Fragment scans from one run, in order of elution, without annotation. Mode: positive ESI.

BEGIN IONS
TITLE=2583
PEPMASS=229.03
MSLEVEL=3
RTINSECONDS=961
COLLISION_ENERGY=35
56.527 2
201.132 100
END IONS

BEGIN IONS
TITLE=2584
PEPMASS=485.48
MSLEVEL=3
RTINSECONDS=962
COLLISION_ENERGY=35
205.152 4
221.992 8
224.344 4
240.205 4
339.409 8
356.663 4
370.385 10
398.191 4
467.346 37
468.371 100
END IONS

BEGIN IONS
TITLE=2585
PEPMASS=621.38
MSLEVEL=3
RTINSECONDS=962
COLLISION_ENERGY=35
259.216 9
298.345 10
299.884 7
328.267 100
345.281 17
346.249 25
364.159 19
474.402 28
591.441 12
604.479 31
END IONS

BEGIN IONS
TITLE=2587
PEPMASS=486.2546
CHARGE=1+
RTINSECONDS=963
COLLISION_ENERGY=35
211.091 11
241.083 17
258.124 80
259.181 52
276.186 39
321.324 7
339.307 14
373.221 100
468.258 20
469.368 7
END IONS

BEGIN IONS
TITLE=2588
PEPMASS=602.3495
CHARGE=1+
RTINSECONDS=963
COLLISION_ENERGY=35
244.144 56
325.165 33
343.176 40
375.173 47
436.244 35
453.320 66
454.332 67
471.353 69
584.406 68
585.444 100
END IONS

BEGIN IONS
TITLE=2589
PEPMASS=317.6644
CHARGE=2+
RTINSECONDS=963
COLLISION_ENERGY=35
149.931 5
201.156 22
228.991 56
261.805 3
294.613 14
295.274 8
308.923 33
389.215 4
406.244 100
467.345 3
END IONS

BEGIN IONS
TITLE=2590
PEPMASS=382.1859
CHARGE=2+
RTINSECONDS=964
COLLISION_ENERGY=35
201.150 36
229.059 30
340.005 17
364.256 16
373.258 94
389.311 6
406.419 18
535.358 100
596.397 10
616.368 37
END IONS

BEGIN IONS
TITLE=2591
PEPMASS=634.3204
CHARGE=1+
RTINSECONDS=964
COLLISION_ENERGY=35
260.141 15
278.152 17
357.173 21
406.357 39
467.433 23
468.334 21
485.385 100
519.394 53
616.380 15
617.336 17
END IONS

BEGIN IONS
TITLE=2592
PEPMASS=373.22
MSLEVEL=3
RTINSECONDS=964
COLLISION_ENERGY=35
226.183 100
244.180 1
259.091 7
276.171 14
327.187 1
355.431 4
356.254 45
END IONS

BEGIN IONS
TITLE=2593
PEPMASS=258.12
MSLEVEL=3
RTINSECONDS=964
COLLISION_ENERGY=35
82.938 24
100.892 3
110.882 1
128.934 50
212.129 73
223.166 2
240.203 100
END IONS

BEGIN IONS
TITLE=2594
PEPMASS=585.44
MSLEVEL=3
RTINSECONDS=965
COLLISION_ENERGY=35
375.243 9
411.413 23
438.913 13
454.136 15
472.478 100
568.224 44
END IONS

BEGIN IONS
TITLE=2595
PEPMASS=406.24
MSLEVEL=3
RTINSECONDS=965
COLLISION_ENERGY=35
215.070 4
239.212 15
240.277 12
257.336 15
260.143 97
261.017 70
275.298 5
278.178 100
388.325 6
389.291 33
END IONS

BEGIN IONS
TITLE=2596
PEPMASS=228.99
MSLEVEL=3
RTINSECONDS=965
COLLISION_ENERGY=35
201.165 100
END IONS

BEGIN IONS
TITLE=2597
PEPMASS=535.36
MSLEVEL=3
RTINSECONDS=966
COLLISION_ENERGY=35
240.145 36
257.230 29
260.097 25
370.453 34
388.360 44
389.202 100
390.062 38
407.232 80
517.262 27
518.387 39
END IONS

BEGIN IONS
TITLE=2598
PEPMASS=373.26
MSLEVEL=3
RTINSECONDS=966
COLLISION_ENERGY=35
201.134 11
229.064 29
260.153 12
278.241 35
312.040 18
326.339 22
340.113 100
349.372 33
359.196 20
364.616 28
END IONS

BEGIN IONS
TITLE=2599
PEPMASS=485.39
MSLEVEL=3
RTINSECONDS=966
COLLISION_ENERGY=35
205.157 7
222.178 3
239.686 8
257.278 5
339.224 11
357.469 4
370.250 5
398.522 5
467.427 18
468.445 100
END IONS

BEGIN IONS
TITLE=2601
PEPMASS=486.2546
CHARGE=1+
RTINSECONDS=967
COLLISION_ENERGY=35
211.074 12
226.142 6
241.062 17
258.113 82
259.086 65
276.198 39
339.327 15
373.216 100
468.272 29
469.282 7
END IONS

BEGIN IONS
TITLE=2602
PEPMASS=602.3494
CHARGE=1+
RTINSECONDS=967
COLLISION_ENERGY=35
226.028 28
244.051 55
325.124 28
358.434 26
375.214 50
454.292 57
471.318 69
489.311 28
584.431 100
585.477 93
END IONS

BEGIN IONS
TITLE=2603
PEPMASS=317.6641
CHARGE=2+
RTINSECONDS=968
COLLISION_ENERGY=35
150.084 3
201.054 26
229.000 50
270.737 5
294.731 18
300.239 2
308.907 32
389.278 3
406.300 100
485.425 10
END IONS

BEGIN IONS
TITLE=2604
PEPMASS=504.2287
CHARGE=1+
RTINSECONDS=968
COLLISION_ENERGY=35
146.938 17
147.967 7
245.109 31
246.124 27
260.160 53
261.232 79
358.094 49
359.079 100
487.250 46
488.388 15
END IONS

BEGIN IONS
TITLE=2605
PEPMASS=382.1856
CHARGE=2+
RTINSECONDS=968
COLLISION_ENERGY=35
201.076 24
229.112 32
312.017 7
340.029 16
364.429 10
373.292 81
406.302 13
535.374 100
596.446 7
616.380 30
END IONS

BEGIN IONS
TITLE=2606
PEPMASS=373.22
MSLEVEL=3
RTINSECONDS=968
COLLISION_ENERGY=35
198.161 4
226.105 100
244.150 2
257.941 4
258.558 6
276.251 9
311.685 2
338.405 1
355.019 1
356.234 53
END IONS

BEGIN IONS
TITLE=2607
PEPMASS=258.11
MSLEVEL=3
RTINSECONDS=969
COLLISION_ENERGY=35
82.961 12
128.973 58
129.976 3
212.113 79
240.045 100
END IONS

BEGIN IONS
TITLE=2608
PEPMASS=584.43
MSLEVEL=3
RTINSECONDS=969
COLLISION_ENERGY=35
210.021 20
244.212 11
324.090 16
357.167 19
436.141 10
472.239 49
540.728 14
566.546 100
567.483 94
568.516 34
END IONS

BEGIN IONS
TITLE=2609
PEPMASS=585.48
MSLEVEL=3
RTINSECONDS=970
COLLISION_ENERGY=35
244.114 22
294.216 13
325.309 12
375.163 23
454.136 43
468.222 16
472.437 94
550.435 16
567.449 60
568.480 100
END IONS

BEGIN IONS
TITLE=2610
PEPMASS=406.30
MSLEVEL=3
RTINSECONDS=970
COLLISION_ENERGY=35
239.234 12
240.126 14
243.002 7
257.279 13
260.151 100
261.144 72
278.189 95
371.472 6
388.511 9
389.390 12
END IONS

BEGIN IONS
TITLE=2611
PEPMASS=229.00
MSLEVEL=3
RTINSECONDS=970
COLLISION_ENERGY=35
147.973 10
201.065 100
END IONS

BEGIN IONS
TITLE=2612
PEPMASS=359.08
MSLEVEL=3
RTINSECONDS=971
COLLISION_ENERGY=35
245.034 71
246.151 100
276.914 3
294.509 3
299.193 5
313.215 5
314.378 14
330.344 15
331.084 28
341.301 12
END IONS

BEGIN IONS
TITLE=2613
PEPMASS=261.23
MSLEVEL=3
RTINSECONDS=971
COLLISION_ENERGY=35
129.954 5
130.911 5
147.107 29
148.013 23
216.244 2
226.034 14
243.926 100
244.602 4
END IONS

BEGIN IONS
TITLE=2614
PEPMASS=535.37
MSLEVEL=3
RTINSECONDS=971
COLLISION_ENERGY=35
239.298 20
240.215 21
257.200 17
260.106 24
372.150 20
388.253 24
389.262 100
390.338 20
407.127 22
518.368 37
END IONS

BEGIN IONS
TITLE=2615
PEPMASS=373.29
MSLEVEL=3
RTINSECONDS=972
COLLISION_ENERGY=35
260.041 15
278.074 20
312.179 21
326.051 37
340.062 100
349.296 27
355.476 8
359.174 16
364.224 22
365.001 11
END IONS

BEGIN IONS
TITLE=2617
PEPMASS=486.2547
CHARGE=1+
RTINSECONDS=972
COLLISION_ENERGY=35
211.088 6
241.178 17
258.143 79
259.183 53
276.105 36
321.282 5
339.297 12
371.230 5
373.221 100
468.261 23
END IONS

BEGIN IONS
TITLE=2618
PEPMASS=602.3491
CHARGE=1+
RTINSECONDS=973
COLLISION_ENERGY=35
244.052 46
325.205 26
375.196 32
436.237 37
453.255 55
454.375 49
471.364 71
489.350 39
584.320 67
585.348 100
END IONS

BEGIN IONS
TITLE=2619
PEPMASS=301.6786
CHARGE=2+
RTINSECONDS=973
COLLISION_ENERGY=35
132.033 3
243.341 4
261.161 2
269.864 4
278.633 8
284.040 6
292.971 100
342.350 3
375.283 6
471.368 44
END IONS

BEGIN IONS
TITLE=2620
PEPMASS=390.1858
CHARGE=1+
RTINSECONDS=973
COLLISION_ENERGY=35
129.037 2
148.035 16
225.005 6
243.075 10
314.865 2
323.710 3
354.174 12
372.111 100
380.909 31
381.774 5
END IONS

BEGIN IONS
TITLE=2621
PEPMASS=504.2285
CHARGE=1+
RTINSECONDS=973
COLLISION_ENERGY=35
146.930 22
245.129 34
246.090 13
260.178 79
261.248 53
358.113 100
359.141 77
469.153 15
486.193 36
487.177 52
END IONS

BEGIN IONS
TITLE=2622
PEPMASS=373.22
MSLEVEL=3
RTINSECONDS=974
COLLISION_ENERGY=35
197.886 3
226.044 100
258.150 10
259.405 4
275.871 7
355.233 3
356.289 37
END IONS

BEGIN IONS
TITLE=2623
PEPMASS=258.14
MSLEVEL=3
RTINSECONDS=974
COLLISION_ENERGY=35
82.928 27
129.017 37
212.140 100
240.130 97
END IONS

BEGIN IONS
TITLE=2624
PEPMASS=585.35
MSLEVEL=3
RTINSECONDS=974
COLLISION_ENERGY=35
244.069 25
411.209 43
439.067 28
454.207 42
471.610 41
472.438 52
484.434 32
566.438 49
567.443 87
568.450 100
END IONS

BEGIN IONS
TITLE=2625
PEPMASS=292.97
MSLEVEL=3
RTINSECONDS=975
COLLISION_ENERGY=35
85.948 2
131.987 2
243.151 1
261.262 27
269.968 63
271.040 1
275.058 24
278.744 19
284.000 100
284.867 5
END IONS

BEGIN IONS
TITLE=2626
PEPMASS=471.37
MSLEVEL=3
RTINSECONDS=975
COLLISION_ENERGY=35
326.025 3
327.122 5
343.180 5
425.494 4
426.444 3
435.365 21
436.394 38
443.417 11
453.306 100
454.297 50
END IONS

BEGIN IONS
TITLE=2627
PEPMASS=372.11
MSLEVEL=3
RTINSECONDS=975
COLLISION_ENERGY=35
129.943 6
147.943 100
196.952 4
224.953 52
315.234 1
326.145 9
334.695 1
348.680 2
354.147 97
363.382 5
END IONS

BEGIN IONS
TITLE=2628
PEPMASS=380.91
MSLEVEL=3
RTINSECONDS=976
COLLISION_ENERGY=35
103.265 21
202.945 14
340.143 95
371.846 64
372.693 100
END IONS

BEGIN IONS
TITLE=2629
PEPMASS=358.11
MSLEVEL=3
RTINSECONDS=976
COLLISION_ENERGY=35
245.165 100
268.186 34
313.024 12
329.927 11
340.394 30
END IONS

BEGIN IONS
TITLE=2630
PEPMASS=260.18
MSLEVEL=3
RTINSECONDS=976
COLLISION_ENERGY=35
94.535 8
147.040 100
242.256 50
243.138 97
END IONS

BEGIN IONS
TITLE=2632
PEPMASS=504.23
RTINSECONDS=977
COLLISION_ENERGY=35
146.932 18
245.064 39
260.195 64
313.189 3
329.870 8
358.137 100
468.565 4
469.382 4
486.136 39
487.138 9
END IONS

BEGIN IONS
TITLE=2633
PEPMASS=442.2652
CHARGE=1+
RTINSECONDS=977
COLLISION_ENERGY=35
213.135 3
230.077 100
END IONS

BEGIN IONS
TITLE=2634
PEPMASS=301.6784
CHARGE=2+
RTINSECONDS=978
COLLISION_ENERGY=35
131.980 4
228.090 3
261.092 2
269.974 5
278.627 9
284.054 8
292.920 100
375.238 5
471.306 42
585.467 2
END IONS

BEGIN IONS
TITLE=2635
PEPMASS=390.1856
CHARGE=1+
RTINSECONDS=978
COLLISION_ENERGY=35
148.062 13
225.080 6
243.016 10
306.134 1
323.974 2
326.184 1
354.125 11
372.139 100
380.904 14
381.801 2
END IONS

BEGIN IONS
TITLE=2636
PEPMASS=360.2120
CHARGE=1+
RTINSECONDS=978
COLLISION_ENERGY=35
130.060 1
148.066 6
185.063 15
213.079 100
246.953 1
325.050 1
342.360 2
351.058 2
END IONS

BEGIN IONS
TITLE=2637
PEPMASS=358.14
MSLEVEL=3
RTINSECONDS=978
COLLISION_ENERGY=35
227.157 1
245.002 100
251.879 1
298.238 8
312.215 2
313.188 8
322.419 2
330.005 20
340.083 10
END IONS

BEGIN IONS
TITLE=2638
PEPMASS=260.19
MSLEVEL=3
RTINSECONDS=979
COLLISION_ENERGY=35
85.934 2
129.702 8
130.980 6
147.022 68
214.380 4
215.112 2
225.109 12
225.880 4
242.034 12
243.195 100
END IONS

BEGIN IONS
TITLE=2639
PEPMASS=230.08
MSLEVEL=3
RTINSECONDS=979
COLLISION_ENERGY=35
69.952 8
116.016 6
132.992 25
195.116 2
212.020 11
213.034 100
END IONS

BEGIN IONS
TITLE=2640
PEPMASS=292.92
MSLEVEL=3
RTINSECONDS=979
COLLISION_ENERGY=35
228.090 3
243.090 2
261.220 13
269.613 25
270.221 62
275.194 17
275.886 4
278.509 19
284.088 100
284.977 2
END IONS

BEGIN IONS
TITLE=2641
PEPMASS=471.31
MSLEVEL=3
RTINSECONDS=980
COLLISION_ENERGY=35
327.196 6
339.266 4
343.049 6
408.385 4
426.310 5
435.416 22
436.400 28
443.466 11
453.271 100
454.347 52
END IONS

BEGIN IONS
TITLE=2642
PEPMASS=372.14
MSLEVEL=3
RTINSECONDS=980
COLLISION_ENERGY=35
129.964 10
148.012 100
197.274 2
225.037 52
288.629 2
326.057 10
347.883 2
354.153 86
355.355 1
363.940 2
END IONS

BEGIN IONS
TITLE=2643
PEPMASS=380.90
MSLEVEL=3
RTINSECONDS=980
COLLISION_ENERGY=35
183.434 38
201.424 25
265.063 21
266.176 17
294.448 43
348.471 73
356.938 14
358.470 38
366.317 22
372.853 100
END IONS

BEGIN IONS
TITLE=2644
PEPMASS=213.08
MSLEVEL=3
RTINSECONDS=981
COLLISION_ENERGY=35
185.110 100
END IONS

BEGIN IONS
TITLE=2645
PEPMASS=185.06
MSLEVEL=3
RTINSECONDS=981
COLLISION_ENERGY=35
71.978 12
85.928 100
156.863 19
END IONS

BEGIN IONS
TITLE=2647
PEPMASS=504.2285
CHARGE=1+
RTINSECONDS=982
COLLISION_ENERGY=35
146.984 13
243.130 4
245.024 33
260.234 69
329.877 5
358.079 100
468.234 8
469.204 6
486.229 34
487.266 5
END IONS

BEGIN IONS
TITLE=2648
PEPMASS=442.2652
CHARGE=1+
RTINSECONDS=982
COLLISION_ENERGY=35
213.184 4
230.120 100
END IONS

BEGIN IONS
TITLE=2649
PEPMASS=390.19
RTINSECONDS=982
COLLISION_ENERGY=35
147.969 15
225.038 5
243.127 7
354.148 11
372.116 100
380.907 9
382.032 1
END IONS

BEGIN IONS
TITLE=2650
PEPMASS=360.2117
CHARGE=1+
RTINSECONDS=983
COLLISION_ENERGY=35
147.976 9
185.041 13
213.074 100
342.304 1
350.879 1
END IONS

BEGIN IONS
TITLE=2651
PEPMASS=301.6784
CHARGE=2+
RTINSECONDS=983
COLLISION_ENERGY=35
132.006 5
261.129 6
269.823 12
278.493 13
283.951 19
292.592 100
293.273 100
375.146 11
471.375 89
472.341 5
END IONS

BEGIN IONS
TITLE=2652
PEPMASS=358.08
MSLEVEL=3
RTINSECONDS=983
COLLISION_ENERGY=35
245.122 100
312.543 2
313.269 5
322.331 2
330.020 16
340.229 4
END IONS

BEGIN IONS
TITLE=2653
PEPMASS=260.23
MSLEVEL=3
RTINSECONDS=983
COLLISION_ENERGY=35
129.209 2
130.130 3
131.014 4
146.978 96
214.070 4
215.172 5
224.922 14
225.998 18
242.313 31
243.157 100
END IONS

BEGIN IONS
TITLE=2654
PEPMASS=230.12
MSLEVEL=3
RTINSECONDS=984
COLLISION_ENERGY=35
69.955 6
116.025 6
133.003 26
201.953 1
212.068 12
213.168 100
END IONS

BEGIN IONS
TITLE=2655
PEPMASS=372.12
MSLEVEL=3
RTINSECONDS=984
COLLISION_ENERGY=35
124.994 1
129.917 8
148.037 72
197.105 4
224.982 60
326.092 9
354.068 100
355.006 3
END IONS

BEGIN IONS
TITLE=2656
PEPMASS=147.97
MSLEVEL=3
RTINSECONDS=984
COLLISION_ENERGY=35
67.842 1
91.709 1
102.044 24
130.044 100
END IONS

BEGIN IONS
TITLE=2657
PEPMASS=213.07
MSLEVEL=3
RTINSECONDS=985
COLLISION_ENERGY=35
185.020 100
END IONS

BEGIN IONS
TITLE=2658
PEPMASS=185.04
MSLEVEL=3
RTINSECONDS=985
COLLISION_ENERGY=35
68.971 1
71.879 8
85.989 100
93.246 1
99.966 5
156.860 12
END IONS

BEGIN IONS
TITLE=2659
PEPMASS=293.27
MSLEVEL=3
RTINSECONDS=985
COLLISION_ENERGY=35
243.136 2
261.215 22
270.006 59
270.859 2
275.038 22
278.639 9
284.058 100
284.809 6
END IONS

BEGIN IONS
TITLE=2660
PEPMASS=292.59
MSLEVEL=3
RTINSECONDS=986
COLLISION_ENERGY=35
85.941 3
129.022 3
228.170 4
242.816 3
261.415 3
269.764 92
275.094 19
278.620 36
284.024 100
284.864 9
END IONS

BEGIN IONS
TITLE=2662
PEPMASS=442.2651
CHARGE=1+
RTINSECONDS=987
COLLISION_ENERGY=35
133.093 1
213.045 4
230.164 100
END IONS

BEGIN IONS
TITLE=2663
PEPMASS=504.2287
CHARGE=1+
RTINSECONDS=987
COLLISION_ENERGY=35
147.055 12
217.041 3
244.994 35
260.184 70
329.908 8
358.059 100
468.229 10
469.283 8
486.201 37
487.262 5
END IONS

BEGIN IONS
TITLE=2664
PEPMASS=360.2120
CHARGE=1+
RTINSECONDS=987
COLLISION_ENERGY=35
147.977 10
185.119 19
212.981 100
247.082 2
342.284 3
343.045 2
351.032 1
END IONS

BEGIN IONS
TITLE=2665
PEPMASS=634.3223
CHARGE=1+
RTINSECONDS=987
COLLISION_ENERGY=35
260.124 19
278.137 18
357.148 17
406.342 47
467.302 20
468.211 23
485.428 100
519.452 49
616.403 32
617.385 34
END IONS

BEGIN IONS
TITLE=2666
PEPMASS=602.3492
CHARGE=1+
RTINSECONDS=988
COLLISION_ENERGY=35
243.987 50
426.405 34
436.225 48
453.306 62
454.320 92
456.368 31
471.275 100
567.552 33
584.515 91
585.376 98
END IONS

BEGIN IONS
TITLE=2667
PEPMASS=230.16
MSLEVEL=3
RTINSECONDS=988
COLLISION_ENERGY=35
69.979 10
116.104 9
132.998 24
201.685 1
212.207 7
213.135 100
END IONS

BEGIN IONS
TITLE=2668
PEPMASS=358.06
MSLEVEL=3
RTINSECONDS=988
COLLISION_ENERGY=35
245.067 100
298.053 5
312.171 3
313.087 3
329.945 21
340.265 11
END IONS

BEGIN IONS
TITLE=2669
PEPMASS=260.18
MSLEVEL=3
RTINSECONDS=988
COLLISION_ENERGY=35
86.060 2
100.986 1
129.958 5
147.056 72
215.080 2
224.535 1
225.143 16
226.006 3
242.173 25
243.138 100
END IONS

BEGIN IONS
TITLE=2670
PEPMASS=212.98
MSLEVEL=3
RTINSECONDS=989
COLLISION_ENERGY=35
185.111 100
END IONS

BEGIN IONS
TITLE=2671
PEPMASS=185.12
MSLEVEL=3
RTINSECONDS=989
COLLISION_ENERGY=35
54.960 2
71.785 9
86.026 100
100.078 2
156.906 6
182.500 2
183.144 6
END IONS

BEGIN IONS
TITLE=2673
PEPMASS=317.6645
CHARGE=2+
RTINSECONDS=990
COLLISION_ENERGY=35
150.031 3
201.077 24
229.061 51
270.787 3
294.681 15
300.106 2
308.865 33
389.116 4
406.277 100
485.372 13
END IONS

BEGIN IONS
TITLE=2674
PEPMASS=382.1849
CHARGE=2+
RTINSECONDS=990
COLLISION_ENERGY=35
201.045 28
229.040 35
312.102 6
340.103 9
364.067 11
373.236 78
406.366 13
535.419 100
596.431 8
616.413 37
END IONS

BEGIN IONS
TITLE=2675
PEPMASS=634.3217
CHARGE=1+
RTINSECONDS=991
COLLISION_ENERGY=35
278.214 18
357.183 17
406.272 40
467.322 20
468.410 12
485.406 100
519.384 50
599.331 19
616.437 14
617.446 35
END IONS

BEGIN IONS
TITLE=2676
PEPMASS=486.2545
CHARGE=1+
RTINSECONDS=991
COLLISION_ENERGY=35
210.821 8
241.178 15
258.134 65
259.191 100
260.181 20
276.105 42
277.164 21
373.155 64
374.200 61
469.314 23
END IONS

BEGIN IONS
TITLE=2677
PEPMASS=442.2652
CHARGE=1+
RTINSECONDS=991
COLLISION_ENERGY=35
213.107 3
214.134 3
230.078 100
231.130 38
269.234 4
433.463 2
END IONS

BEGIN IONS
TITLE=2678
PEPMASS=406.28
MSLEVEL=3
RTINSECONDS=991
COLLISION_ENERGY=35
239.209 19
240.168 16
243.030 5
257.243 10
260.087 86
261.066 77
278.098 100
371.377 15
388.416 10
389.357 33
END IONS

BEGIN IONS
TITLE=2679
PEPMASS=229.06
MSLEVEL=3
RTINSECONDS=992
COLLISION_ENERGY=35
183.101 2
201.090 100
END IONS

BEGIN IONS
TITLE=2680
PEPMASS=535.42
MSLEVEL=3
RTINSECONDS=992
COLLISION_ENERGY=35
239.353 18
257.234 39
260.165 17
370.194 39
371.264 24
388.214 22
389.198 100
390.137 17
407.260 36
518.378 30
END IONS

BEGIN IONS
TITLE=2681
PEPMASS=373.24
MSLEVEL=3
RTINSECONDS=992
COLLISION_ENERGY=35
228.811 11
312.084 18
326.118 26
339.425 13
340.132 100
349.408 11
355.681 12
359.306 30
364.134 24
364.786 30
END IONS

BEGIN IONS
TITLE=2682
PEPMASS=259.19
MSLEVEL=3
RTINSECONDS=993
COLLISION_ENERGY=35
82.938 3
129.985 2
148.027 2
213.034 12
222.989 4
241.101 100
END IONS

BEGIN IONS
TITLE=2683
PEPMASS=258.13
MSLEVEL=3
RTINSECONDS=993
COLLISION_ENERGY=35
82.980 16
128.003 5
129.019 37
212.140 59
240.159 100
241.102 2
END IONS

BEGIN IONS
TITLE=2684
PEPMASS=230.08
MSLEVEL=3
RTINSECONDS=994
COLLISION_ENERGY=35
69.965 4
116.003 8
133.045 28
212.020 9
213.129 100
END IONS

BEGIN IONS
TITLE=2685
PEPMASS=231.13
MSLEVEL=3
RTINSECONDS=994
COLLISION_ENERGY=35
69.822 10
71.061 7
86.767 3
115.922 8
117.047 10
132.928 10
133.920 8
196.122 2
213.165 20
214.164 100
END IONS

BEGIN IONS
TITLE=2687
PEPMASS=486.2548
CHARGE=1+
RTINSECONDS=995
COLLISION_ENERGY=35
211.140 10
226.097 7
241.111 15
258.091 88
259.153 66
276.083 45
321.336 9
339.315 10
373.191 100
468.302 20
END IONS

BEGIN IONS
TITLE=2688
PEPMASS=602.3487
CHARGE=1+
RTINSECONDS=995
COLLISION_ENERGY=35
244.133 68
342.951 44
375.344 47
436.200 33
453.209 31
454.346 64
471.375 49
474.286 27
584.555 78
585.424 100
END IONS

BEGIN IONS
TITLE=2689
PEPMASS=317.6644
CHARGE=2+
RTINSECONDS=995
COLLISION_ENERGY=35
150.080 2
201.056 28
229.010 55
294.665 13
295.381 3
300.153 2
308.906 26
406.300 100
485.381 13
529.307 2
END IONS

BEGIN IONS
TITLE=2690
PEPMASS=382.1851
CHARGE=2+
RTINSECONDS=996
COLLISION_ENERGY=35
148.052 9
201.131 29
229.097 36
340.080 12
364.069 13
373.199 71
406.335 16
535.333 100
599.420 7
616.375 37
END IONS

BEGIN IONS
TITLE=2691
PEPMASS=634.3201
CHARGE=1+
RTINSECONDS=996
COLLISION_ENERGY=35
259.928 29
278.058 37
311.074 22
339.164 16
357.117 19
467.407 20
485.424 100
519.377 73
616.256 35
617.431 18
END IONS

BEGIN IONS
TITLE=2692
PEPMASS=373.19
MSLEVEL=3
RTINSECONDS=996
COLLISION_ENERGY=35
213.047 5
226.049 100
259.266 13
276.266 30
355.087 16
356.301 97
END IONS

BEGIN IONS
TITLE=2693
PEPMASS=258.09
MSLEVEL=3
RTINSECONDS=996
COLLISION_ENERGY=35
82.886 35
111.159 1
129.041 49
129.861 2
176.831 2
212.098 79
223.048 2
240.191 100
241.458 2
END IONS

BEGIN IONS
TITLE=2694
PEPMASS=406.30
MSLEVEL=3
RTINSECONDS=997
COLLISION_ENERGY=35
239.131 14
240.167 10
243.024 5
257.141 10
260.100 80
261.137 68
278.181 100
371.293 9
388.687 6
389.373 24
END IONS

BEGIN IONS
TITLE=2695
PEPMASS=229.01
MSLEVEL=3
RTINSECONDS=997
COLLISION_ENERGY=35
201.114 100
215.183 2
END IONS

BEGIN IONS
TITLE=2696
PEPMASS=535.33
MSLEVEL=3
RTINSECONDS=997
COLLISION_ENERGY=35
239.984 29
242.102 29
257.187 15
388.488 14
389.266 100
390.112 32
407.263 16
442.473 18
517.307 10
518.555 10
END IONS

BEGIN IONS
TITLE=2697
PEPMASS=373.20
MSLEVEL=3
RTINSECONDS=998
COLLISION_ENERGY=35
260.240 29
270.680 21
278.151 30
294.132 15
311.603 11
326.256 34
340.144 100
355.613 25
364.246 27
366.535 32
END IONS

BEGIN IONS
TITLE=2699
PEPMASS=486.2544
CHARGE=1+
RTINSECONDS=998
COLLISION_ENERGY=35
210.988 9
240.942 25
258.128 82
259.110 57
276.107 45
321.266 7
339.241 16
373.324 100
468.286 27
469.273 5
END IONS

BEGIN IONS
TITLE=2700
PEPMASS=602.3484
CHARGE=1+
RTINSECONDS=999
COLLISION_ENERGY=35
244.109 28
357.331 35
375.292 39
436.280 44
453.343 66
454.299 40
471.314 60
474.287 37
584.425 72
585.475 100
END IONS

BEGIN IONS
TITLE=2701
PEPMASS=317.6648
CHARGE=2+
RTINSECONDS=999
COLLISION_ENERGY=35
149.951 3
201.155 24
229.079 60
270.769 4
294.786 19
300.163 3
308.915 33
389.223 4
406.302 100
485.399 12
END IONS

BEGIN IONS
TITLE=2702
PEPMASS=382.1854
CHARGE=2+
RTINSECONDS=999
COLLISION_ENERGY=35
147.919 8
170.064 9
201.103 30
229.013 32
364.490 12
373.194 51
406.436 16
535.358 100
536.477 10
616.283 45
END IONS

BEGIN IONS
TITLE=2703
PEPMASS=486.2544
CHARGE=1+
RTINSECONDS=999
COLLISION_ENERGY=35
241.076 22
258.128 96
259.159 100
260.230 19
276.118 62
277.219 14
339.215 13
373.259 93
374.251 46
469.257 19
END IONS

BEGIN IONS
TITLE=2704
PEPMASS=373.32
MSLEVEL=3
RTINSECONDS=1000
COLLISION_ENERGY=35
115.002 1
181.186 2
198.067 5
226.114 100
244.360 1
258.130 13
259.231 4
276.301 6
355.271 6
356.214 44
END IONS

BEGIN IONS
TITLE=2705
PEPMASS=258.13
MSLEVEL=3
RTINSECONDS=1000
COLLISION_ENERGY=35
83.004 11
129.041 33
158.470 8
212.154 100
239.470 4
240.209 88
END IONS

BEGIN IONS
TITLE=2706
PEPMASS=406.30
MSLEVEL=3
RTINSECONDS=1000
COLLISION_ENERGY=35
222.271 3
239.171 10
240.263 14
243.032 6
257.271 15
260.144 90
261.163 68
278.035 100
388.563 4
389.276 28
END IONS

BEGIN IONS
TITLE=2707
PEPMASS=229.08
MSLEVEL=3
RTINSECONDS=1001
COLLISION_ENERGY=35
201.035 100
END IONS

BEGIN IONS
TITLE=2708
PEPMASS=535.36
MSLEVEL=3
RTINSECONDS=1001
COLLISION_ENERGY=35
239.203 21
240.034 19
243.166 17
260.137 10
388.363 35
389.249 100
390.171 30
407.157 38
517.492 18
518.474 41
END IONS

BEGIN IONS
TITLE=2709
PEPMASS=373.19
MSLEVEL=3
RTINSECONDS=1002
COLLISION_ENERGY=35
149.935 24
226.886 6
229.021 17
260.336 9
278.241 53
312.044 57
326.129 48
336.475 6
340.078 100
END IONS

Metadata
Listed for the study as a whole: food metagenome, blank sample
MS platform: LTQ-FT (Thermo Fisher Scientific)
Run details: food: Cheeses (processed); organism: food metagenome
Dataset: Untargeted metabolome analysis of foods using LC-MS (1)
